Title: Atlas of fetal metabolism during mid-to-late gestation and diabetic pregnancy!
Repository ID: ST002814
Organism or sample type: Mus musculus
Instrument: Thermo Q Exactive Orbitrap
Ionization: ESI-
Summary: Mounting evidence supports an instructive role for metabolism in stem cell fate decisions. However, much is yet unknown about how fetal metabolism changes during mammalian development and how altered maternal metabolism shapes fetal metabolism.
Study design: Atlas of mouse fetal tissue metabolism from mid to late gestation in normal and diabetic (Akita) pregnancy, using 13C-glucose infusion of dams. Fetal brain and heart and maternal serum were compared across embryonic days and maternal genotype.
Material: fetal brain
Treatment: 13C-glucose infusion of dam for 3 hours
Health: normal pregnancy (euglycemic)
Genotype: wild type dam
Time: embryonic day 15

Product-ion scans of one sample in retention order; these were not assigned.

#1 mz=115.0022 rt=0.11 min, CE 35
|m/z|Height|
|:---|:---|
|59.905|36|
|60.092|41|
|61.085|36|
|68.994|78|
|71.012|999|
|71.049|87|
|90.093|37|
|95.967|38|
|115.002|66|

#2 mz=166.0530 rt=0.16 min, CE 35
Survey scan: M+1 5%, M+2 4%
|m/z|Height|
|:---|:---|
|68.994|49|
|79.956|351|
|80.964|28|
|122.966|14|
|166.053|999|

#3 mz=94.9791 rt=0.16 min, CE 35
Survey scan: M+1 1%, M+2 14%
|m/z|Height|
|:---|:---|
|76.969|999|
|94.979|807|

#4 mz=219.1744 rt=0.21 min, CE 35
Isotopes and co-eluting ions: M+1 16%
|m/z|Height|
|:---|:---|
|219.090|12|
|219.131|11|
|219.175|999|
|219.209|10|
|219.247|5|
|219.270|9|

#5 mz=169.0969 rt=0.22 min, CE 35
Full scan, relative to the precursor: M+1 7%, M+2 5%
|m/z|Height|
|:---|:---|
|51.943|19|
|61.912|20|
|71.012|83|
|97.058|27|
|125.095|35|
|140.071|25|
|142.122|31|
|169.097|999|

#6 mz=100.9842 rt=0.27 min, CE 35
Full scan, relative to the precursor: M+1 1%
|m/z|Height|
|:---|:---|
|56.994|999|
|60.992|519|
|61.987|32|
|99.041|52|

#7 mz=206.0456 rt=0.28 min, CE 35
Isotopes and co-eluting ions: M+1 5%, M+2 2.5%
|m/z|Height|
|:---|:---|
|79.956|62|
|166.053|999|

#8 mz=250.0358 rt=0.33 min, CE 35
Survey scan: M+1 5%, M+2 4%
|m/z|Height|
|:---|:---|
|166.053|999|

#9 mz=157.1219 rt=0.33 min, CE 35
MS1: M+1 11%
|m/z|Height|
|:---|:---|
|90.970|271|
|113.059|229|
|134.972|36|
|157.122|999|

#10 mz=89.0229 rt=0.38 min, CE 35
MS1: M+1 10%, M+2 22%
|m/z|Height|
|:---|:---|
|73.010|83|
|84.884|40|
|89.023|999|

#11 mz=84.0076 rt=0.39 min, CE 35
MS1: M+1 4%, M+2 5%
|m/z|Height|
|:---|:---|
|50.886|663|
|74.785|999|

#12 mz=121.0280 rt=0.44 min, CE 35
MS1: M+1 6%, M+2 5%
|m/z|Height|
|:---|:---|
|79.956|194|
|93.033|265|
|94.992|161|
|121.028|999|

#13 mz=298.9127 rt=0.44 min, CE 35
|m/z|Height|
|:---|:---|
|50.982|43|
|166.053|69|
|214.914|203|
|232.925|69|
|253.987|48|
|259.105|58|
|280.902|999|
|298.913|167|

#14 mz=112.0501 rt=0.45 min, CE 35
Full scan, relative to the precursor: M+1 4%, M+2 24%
|m/z|Height|
|:---|:---|
|68.994|239|
|70.028|33|
|106.874|34|
|112.050|999|

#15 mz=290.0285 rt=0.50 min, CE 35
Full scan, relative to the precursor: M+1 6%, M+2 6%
|m/z|Height|
|:---|:---|
|50.578|63|
|51.295|66|
|53.382|63|
|56.483|57|
|69.891|62|
|91.241|122|
|94.846|66|
|166.053|999|
|180.323|91|
|193.696|78|

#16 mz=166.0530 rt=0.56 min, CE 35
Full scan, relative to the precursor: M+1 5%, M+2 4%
|m/z|Height|
|:---|:---|
|68.994|45|
|79.956|343|
|80.964|29|
|122.966|15|
|166.053|999|

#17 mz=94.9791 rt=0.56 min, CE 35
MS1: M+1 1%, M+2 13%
|m/z|Height|
|:---|:---|
|76.969|999|
|94.979|824|

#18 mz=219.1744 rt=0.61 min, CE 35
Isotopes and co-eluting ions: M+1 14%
|m/z|Height|
|:---|:---|
|219.085|12|
|219.174|999|
|219.220|8|
|219.252|8|

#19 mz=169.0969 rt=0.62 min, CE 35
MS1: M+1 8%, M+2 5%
|m/z|Height|
|:---|:---|
|62.976|22|
|71.012|81|
|115.091|22|
|125.096|42|
|160.082|23|
|169.097|999|

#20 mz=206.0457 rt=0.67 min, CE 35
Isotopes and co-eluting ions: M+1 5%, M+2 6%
|m/z|Height|
|:---|:---|
|79.956|73|
|166.053|999|

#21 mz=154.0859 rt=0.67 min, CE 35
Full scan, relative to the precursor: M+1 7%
|m/z|Height|
|:---|:---|
|66.068|80|
|74.999|82|
|85.003|104|
|91.901|94|
|101.983|89|
|124.140|91|
|127.025|241|
|154.086|999|

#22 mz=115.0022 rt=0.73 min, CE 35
|m/z|Height|
|:---|:---|
|56.035|45|
|65.079|45|
|68.994|124|
|71.012|999|
|71.049|65|
|79.059|52|
|112.139|50|
|115.002|121|

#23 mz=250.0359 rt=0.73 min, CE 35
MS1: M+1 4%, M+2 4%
|m/z|Height|
|:---|:---|
|166.053|999|

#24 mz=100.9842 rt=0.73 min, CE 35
|m/z|Height|
|:---|:---|
|56.994|999|
|60.992|582|
|99.041|49|

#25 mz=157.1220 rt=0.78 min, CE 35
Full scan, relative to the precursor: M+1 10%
|m/z|Height|
|:---|:---|
|61.001|23|
|61.986|24|
|72.016|29|
|90.970|144|
|97.867|30|
|113.060|168|
|157.122|999|

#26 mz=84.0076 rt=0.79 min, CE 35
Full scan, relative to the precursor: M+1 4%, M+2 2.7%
|m/z|Height|
|:---|:---|
|51.348|921|
|52.445|927|
|54.332|999|

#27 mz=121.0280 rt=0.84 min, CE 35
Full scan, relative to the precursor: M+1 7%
|m/z|Height|
|:---|:---|
|79.956|125|
|93.033|341|
|94.992|115|
|121.028|999|

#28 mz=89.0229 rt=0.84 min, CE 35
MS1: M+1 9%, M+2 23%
|m/z|Height|
|:---|:---|
|62.095|37|
|71.012|51|
|73.010|59|
|89.023|999|

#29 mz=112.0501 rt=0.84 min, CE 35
|m/z|Height|
|:---|:---|
|68.994|266|
|102.136|36|
|105.000|34|
|112.050|999|

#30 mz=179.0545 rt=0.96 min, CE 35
|m/z|Height|
|:---|:---|
|69.098|569|
|87.007|999|
|111.916|694|
|179.055|852|

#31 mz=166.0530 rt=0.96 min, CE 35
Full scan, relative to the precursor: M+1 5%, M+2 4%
|m/z|Height|
|:---|:---|
|68.994|44|
|79.956|335|
|80.964|33|
|122.966|15|
|166.053|999|

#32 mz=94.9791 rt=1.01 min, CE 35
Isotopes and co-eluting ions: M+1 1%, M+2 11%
|m/z|Height|
|:---|:---|
|76.969|999|
|94.979|797|

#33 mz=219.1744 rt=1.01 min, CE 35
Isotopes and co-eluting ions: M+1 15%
|m/z|Height|
|:---|:---|
|219.090|13|
|219.116|8|
|219.131|8|
|219.174|999|
|219.246|5|
|219.269|10|

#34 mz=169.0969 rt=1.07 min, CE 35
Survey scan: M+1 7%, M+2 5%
|m/z|Height|
|:---|:---|
|71.012|51|
|74.920|20|
|125.096|34|
|142.123|25|
|158.065|23|
|162.164|24|
|169.097|999|

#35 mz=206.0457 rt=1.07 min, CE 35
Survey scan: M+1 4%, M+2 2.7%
|m/z|Height|
|:---|:---|
|79.956|72|
|166.053|999|

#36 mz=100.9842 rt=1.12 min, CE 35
|m/z|Height|
|:---|:---|
|56.994|999|
|60.992|588|
|99.041|59|

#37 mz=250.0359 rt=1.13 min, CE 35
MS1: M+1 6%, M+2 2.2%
|m/z|Height|
|:---|:---|
|166.053|999|

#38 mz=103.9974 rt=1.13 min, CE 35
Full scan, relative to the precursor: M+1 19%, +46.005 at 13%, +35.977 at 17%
|m/z|Height|
|:---|:---|
|58.904|57|
|60.008|999|
|64.973|49|
|65.885|44|

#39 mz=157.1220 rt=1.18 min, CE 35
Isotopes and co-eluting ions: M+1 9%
|m/z|Height|
|:---|:---|
|84.912|30|
|90.970|238|
|113.059|177|
|151.180|35|
|157.122|999|

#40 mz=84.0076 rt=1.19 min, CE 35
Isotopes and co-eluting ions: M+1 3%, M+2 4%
|m/z|Height|
|:---|:---|
|64.945|999|
|65.888|602|
|69.056|626|
|72.947|727|
|72.962|700|
|74.047|691|
|75.005|806|
|76.892|650|
|80.984|868|
|82.101|687|

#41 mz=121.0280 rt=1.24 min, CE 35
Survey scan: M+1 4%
|m/z|Height|
|:---|:---|
|79.956|126|
|87.893|76|
|93.033|302|
|121.028|999|

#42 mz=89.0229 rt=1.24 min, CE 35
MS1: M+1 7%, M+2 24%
|m/z|Height|
|:---|:---|
|58.969|33|
|59.012|40|
|71.012|41|
|73.010|48|
|89.023|999|

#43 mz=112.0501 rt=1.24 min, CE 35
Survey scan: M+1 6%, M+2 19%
|m/z|Height|
|:---|:---|
|62.007|28|
|68.994|320|
|69.033|30|
|106.979|39|
|112.050|999|

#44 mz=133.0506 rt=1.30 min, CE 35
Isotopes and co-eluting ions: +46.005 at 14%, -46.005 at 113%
|m/z|Height|
|:---|:---|
|68.995|58|
|133.050|999|

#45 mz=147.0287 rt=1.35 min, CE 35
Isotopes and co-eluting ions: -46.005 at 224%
|m/z|Height|
|:---|:---|
|55.062|529|
|62.989|503|
|147.027|999|

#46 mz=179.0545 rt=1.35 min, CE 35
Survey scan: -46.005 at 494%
|m/z|Height|
|:---|:---|
|82.008|704|
|146.991|650|
|158.987|799|
|164.988|649|
|179.055|999|

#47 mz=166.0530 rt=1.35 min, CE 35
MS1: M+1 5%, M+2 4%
|m/z|Height|
|:---|:---|
|68.994|59|
|79.956|375|
|80.964|30|
|166.053|999|

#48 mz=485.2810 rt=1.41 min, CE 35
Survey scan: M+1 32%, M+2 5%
|m/z|Height|
|:---|:---|
|53.918|10|
|53.921|49|
|469.251|6|
|485.281|999|

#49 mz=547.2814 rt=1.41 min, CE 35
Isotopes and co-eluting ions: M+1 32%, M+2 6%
|m/z|Height|
|:---|:---|
|53.921|48|
|485.281|999|

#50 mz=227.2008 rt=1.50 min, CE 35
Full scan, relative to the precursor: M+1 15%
|m/z|Height|
|:---|:---|
|227.111|13|
|227.154|11|
|227.201|999|
|227.229|6|
|227.237|13|

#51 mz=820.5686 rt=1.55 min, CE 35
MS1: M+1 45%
|m/z|Height|
|:---|:---|
|78.958|232|
|124.999|482|
|152.994|97|
|163.015|75|
|179.010|79|
|253.216|61|
|255.232|919|
|281.248|999|
|282.251|34|

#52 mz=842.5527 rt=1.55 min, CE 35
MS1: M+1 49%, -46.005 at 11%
|m/z|Height|
|:---|:---|
|78.958|153|
|124.999|202|
|152.994|108|
|165.091|33|
|179.010|37|
|253.216|49|
|255.232|999|
|259.242|39|
|279.232|85|
|303.232|364|

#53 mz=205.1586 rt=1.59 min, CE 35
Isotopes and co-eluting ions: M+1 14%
|m/z|Height|
|:---|:---|
|189.127|5|
|205.159|999|

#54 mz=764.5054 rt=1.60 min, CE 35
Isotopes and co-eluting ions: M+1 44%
|m/z|Height|
|:---|:---|
|78.958|284|
|124.999|514|
|152.994|97|
|179.010|92|
|225.185|79|
|227.201|999|
|253.216|888|
|255.232|136|
|281.248|147|
|303.232|94|

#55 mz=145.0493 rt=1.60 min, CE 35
|m/z|Height|
|:---|:---|
|68.901|891|
|100.822|999|
|106.163|937|

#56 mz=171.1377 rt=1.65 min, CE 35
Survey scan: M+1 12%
|m/z|Height|
|:---|:---|
|96.958|11|
|127.075|14|
|171.138|999|

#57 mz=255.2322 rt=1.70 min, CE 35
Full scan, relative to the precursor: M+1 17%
|m/z|Height|
|:---|:---|
|255.132|11|
|255.232|999|
|255.348|11|

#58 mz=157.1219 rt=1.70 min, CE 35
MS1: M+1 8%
|m/z|Height|
|:---|:---|
|113.059|11|
|157.122|999|

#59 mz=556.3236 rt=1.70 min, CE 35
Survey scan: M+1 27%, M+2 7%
|m/z|Height|
|:---|:---|
|78.958|345|
|96.968|59|
|111.955|48|
|124.999|234|
|152.994|703|
|163.015|43|
|179.010|43|
|180.018|87|
|255.232|999|
|409.235|70|

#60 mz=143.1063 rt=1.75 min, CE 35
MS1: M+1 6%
|m/z|Height|
|:---|:---|
|99.924|6|
|143.106|999|

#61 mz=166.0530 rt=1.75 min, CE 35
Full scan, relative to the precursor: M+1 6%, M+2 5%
|m/z|Height|
|:---|:---|
|68.994|65|
|79.956|357|
|80.964|26|
|150.008|33|
|151.005|11|
|166.053|999|

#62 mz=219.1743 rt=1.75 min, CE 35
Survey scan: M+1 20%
|m/z|Height|
|:---|:---|
|219.082|11|
|219.116|7|
|219.140|10|
|219.174|999|
|219.218|9|
|219.255|11|

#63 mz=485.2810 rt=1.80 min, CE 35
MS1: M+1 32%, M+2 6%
|m/z|Height|
|:---|:---|
|53.919|11|
|53.921|49|
|485.281|999|

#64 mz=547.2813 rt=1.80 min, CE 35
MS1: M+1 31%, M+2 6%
|m/z|Height|
|:---|:---|
|53.921|48|
|485.281|999|

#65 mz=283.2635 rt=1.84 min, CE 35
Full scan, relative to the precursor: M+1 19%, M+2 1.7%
|m/z|Height|
|:---|:---|
|283.146|8|
|283.263|999|

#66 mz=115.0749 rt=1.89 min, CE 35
|m/z|Height|
|:---|:---|
|56.034|34|
|68.994|87|
|69.033|44|
|71.012|999|
|71.049|60|
|72.044|38|
|115.075|391|

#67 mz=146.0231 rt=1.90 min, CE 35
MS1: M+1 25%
|m/z|Height|
|:---|:---|
|53.457|584|
|55.330|588|
|70.009|580|
|75.712|660|
|82.557|661|
|85.028|667|
|89.042|591|
|91.242|999|
|95.322|679|
|116.389|800|

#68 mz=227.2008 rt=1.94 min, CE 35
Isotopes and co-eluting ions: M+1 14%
|m/z|Height|
|:---|:---|
|209.165|23|
|227.201|999|

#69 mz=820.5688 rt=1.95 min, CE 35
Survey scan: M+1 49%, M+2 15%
|m/z|Height|
|:---|:---|
|78.958|221|
|124.999|473|
|152.994|97|
|163.015|74|
|179.010|82|
|253.217|53|
|255.232|899|
|281.248|999|

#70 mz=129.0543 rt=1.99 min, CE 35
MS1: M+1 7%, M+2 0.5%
|m/z|Height|
|:---|:---|
|54.016|32|
|58.992|161|
|68.994|174|
|82.871|42|
|85.028|76|
|101.059|96|
|110.864|42|
|129.054|999|

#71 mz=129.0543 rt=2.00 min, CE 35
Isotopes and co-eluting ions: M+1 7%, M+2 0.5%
|m/z|Height|
|:---|:---|
|85.064|999|
|86.068|30|

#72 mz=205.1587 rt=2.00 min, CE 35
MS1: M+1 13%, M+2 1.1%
|m/z|Height|
|:---|:---|
|58.028|22|
|70.028|13|
|75.007|15|
|130.086|50|
|147.044|31|
|161.127|41|
|164.038|59|
|164.070|102|
|166.053|14|
|205.159|999|

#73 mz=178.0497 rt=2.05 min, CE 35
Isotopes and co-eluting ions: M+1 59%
|m/z|Height|
|:---|:---|
|55.963|283|
|57.083|283|
|73.908|350|
|78.957|999|
|79.956|447|
|83.049|681|
|108.932|436|
|149.000|678|

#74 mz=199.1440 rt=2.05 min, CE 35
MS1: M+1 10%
|m/z|Height|
|:---|:---|
|58.992|41|
|68.994|58|
|128.995|187|
|135.044|43|
|146.986|30|
|181.133|999|
|182.136|37|
|199.145|30|

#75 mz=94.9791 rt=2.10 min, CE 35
|m/z|Height|
|:---|:---|
|76.969|999|
|94.979|830|

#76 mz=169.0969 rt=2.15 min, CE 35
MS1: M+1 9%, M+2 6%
|m/z|Height|
|:---|:---|
|60.914|12|
|68.013|17|
|71.012|92|
|82.028|18|
|97.028|15|
|125.096|25|
|126.091|23|
|140.070|21|
|151.076|12|
|169.097|999|

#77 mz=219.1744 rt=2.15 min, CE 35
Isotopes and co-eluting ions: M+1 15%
|m/z|Height|
|:---|:---|
|219.094|10|
|219.139|9|
|219.175|999|
|219.220|7|
|219.267|12|

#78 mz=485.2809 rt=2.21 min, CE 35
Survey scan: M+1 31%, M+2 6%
|m/z|Height|
|:---|:---|
|53.918|11|
|53.921|49|
|469.248|7|
|485.281|999|

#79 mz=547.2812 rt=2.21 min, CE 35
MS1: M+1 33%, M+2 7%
|m/z|Height|
|:---|:---|
|53.922|45|
|485.281|999|

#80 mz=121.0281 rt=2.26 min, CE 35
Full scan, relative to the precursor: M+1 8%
|m/z|Height|
|:---|:---|
|53.066|6|
|56.967|7|
|93.033|50|
|108.020|17|
|121.028|999|

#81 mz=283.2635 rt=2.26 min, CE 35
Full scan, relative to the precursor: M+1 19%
|m/z|Height|
|:---|:---|
|283.126|10|
|283.199|8|
|283.263|999|
|283.383|12|

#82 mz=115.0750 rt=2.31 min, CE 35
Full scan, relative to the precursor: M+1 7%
|m/z|Height|
|:---|:---|
|56.046|13|
|59.012|19|
|68.994|27|
|71.012|350|
|71.049|33|
|72.063|16|
|115.075|999|

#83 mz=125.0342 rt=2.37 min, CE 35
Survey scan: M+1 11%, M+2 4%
|m/z|Height|
|:---|:---|
|56.979|63|
|83.990|241|
|104.047|43|
|125.034|999|

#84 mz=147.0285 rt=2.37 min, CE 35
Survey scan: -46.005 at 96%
|m/z|Height|
|:---|:---|
|56.962|301|
|61.987|292|
|85.028|772|
|87.007|999|
|87.043|318|
|120.042|330|
|147.028|917|

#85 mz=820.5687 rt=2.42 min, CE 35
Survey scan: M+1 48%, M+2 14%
|m/z|Height|
|:---|:---|
|78.958|243|
|124.999|485|
|152.994|90|
|163.015|73|
|179.010|73|
|253.216|47|
|255.232|928|
|281.248|999|

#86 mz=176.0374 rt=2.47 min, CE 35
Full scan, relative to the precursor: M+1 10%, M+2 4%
|m/z|Height|
|:---|:---|
|53.906|47|
|66.010|44|
|80.963|46|
|84.044|495|
|98.023|999|
|128.034|656|
|176.038|220|

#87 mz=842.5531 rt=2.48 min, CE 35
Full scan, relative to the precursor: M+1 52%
|m/z|Height|
|:---|:---|
|78.958|170|
|124.999|154|
|152.994|139|
|165.090|47|
|179.010|41|
|181.025|41|
|255.232|999|
|259.242|39|
|279.231|64|
|303.232|403|

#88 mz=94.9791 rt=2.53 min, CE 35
|m/z|Height|
|:---|:---|
|76.969|999|
|94.979|698|

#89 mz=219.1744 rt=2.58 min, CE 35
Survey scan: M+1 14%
|m/z|Height|
|:---|:---|
|219.092|14|
|219.140|11|
|219.151|7|
|219.174|999|
|219.219|12|
|219.246|6|
|219.271|7|

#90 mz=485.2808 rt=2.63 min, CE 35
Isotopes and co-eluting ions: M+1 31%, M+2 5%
|m/z|Height|
|:---|:---|
|53.919|10|
|53.921|48|
|78.957|6|
|242.982|39|
|485.281|999|

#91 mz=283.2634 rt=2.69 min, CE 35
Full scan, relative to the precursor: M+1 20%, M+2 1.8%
|m/z|Height|
|:---|:---|
|166.054|14|
|283.263|999|

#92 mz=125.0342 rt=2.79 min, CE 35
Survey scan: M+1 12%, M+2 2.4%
|m/z|Height|
|:---|:---|
|83.990|86|
|96.959|63|
|125.034|999|

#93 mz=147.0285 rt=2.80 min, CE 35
|m/z|Height|
|:---|:---|
|52.047|271|
|59.012|575|
|67.034|330|
|85.028|643|
|87.007|986|
|147.028|999|

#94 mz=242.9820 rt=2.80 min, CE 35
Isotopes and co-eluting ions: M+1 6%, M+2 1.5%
|m/z|Height|
|:---|:---|
|62.963|110|
|78.958|852|
|130.050|47|
|143.118|52|
|149.000|64|
|171.113|64|
|179.010|122|
|181.133|41|
|225.149|41|
|242.982|999|

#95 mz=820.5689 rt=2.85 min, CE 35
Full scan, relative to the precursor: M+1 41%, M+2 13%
|m/z|Height|
|:---|:---|
|78.957|211|
|124.999|459|
|152.995|91|
|163.015|62|
|179.010|53|
|253.216|58|
|255.232|872|
|281.248|999|

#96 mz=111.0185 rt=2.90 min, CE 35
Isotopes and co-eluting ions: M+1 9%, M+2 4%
|m/z|Height|
|:---|:---|
|63.843|25|
|83.012|89|
|91.241|32|
|96.979|28|
|103.199|25|
|111.019|999|

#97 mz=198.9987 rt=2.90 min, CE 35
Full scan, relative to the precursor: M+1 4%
|m/z|Height|
|:---|:---|
|58.992|195|
|68.994|233|
|128.995|999|
|146.986|165|
|181.133|149|

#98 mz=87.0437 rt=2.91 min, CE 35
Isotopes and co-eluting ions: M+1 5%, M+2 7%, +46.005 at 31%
|m/z|Height|
|:---|:---|
|54.018|20|
|84.909|22|
|87.044|999|

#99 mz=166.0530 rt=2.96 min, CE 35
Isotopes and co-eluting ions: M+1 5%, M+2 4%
|m/z|Height|
|:---|:---|
|68.994|120|
|71.012|66|
|81.952|999|
|81.959|130|
|82.959|79|
|150.987|310|

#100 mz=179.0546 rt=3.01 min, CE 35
|m/z|Height|
|:---|:---|
|83.933|519|
|87.007|999|
|99.986|579|
|179.054|709|

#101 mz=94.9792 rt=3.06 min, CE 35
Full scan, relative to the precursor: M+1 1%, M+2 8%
|m/z|Height|
|:---|:---|
|76.969|999|
|94.979|648|

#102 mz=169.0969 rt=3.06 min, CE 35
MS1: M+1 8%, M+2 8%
|m/z|Height|
|:---|:---|
|53.058|31|
|71.012|62|
|81.952|41|
|87.950|32|
|125.096|45|
|150.988|124|
|169.097|999|

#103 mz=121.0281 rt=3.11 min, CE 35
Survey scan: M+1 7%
|m/z|Height|
|:---|:---|
|60.971|13|
|64.887|13|
|93.033|61|
|108.020|27|
|121.028|999|

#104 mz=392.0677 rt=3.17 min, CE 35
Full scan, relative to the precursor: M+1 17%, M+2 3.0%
|m/z|Height|
|:---|:---|
|71.012|63|
|88.039|999|
|146.081|380|
|166.053|46|
|218.103|556|

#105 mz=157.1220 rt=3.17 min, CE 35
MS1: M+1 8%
|m/z|Height|
|:---|:---|
|86.060|97|
|87.071|31|
|90.970|108|
|112.039|128|
|113.059|150|
|114.055|49|
|128.016|55|
|134.971|29|
|147.170|28|
|157.122|999|

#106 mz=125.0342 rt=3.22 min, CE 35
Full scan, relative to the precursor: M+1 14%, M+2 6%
|m/z|Height|
|:---|:---|
|63.684|104|
|90.837|131|
|93.211|101|
|125.034|999|

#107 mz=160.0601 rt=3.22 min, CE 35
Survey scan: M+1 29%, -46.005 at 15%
|m/z|Height|
|:---|:---|
|59.012|265|
|60.992|604|
|71.012|172|
|72.044|152|
|72.968|123|
|88.039|823|
|89.023|346|
|98.060|134|
|116.070|371|
|160.060|999|

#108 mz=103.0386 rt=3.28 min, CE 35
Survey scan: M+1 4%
|m/z|Height|
|:---|:---|
|57.033|561|
|59.012|80|
|59.024|20|
|59.049|33|
|60.008|127|
|85.028|25|
|101.023|30|
|103.039|999|

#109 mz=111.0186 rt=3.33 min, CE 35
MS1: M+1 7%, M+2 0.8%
|m/z|Height|
|:---|:---|
|83.012|11|
|111.019|999|

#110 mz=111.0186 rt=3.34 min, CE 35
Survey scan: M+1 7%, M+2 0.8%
|m/z|Height|
|:---|:---|
|60.487|58|
|65.613|65|
|68.994|999|
|73.276|60|
|79.760|58|
|85.294|67|
|87.010|58|
|95.951|96|

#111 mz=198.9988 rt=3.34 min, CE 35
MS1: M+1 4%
|m/z|Height|
|:---|:---|
|58.992|211|
|68.994|288|
|128.995|999|
|146.986|169|
|181.133|83|

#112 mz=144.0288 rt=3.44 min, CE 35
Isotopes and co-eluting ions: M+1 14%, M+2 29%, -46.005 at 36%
|m/z|Height|
|:---|:---|
|59.012|825|
|74.023|813|
|85.028|427|
|87.007|744|
|102.054|999|

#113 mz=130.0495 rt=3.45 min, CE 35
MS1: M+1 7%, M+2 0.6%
|m/z|Height|
|:---|:---|
|68.914|95|
|71.012|90|
|88.039|999|
|90.046|182|
|91.049|255|
|98.118|94|
|103.919|175|

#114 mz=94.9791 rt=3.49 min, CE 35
|m/z|Height|
|:---|:---|
|76.969|999|
|94.979|601|

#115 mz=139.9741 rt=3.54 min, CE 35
|m/z|Height|
|:---|:---|
|64.890|263|
|72.992|285|
|73.028|999|
|74.992|637|
|78.957|299|

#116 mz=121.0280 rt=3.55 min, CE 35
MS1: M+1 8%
|m/z|Height|
|:---|:---|
|59.973|17|
|79.956|28|
|93.033|73|
|109.002|18|
|121.028|999|

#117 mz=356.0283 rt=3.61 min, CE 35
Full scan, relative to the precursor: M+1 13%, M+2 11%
|m/z|Height|
|:---|:---|
|79.956|40|
|166.017|999|

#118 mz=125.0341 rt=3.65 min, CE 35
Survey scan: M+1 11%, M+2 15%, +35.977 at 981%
|m/z|Height|
|:---|:---|
|50.266|362|
|91.243|401|
|125.034|999|
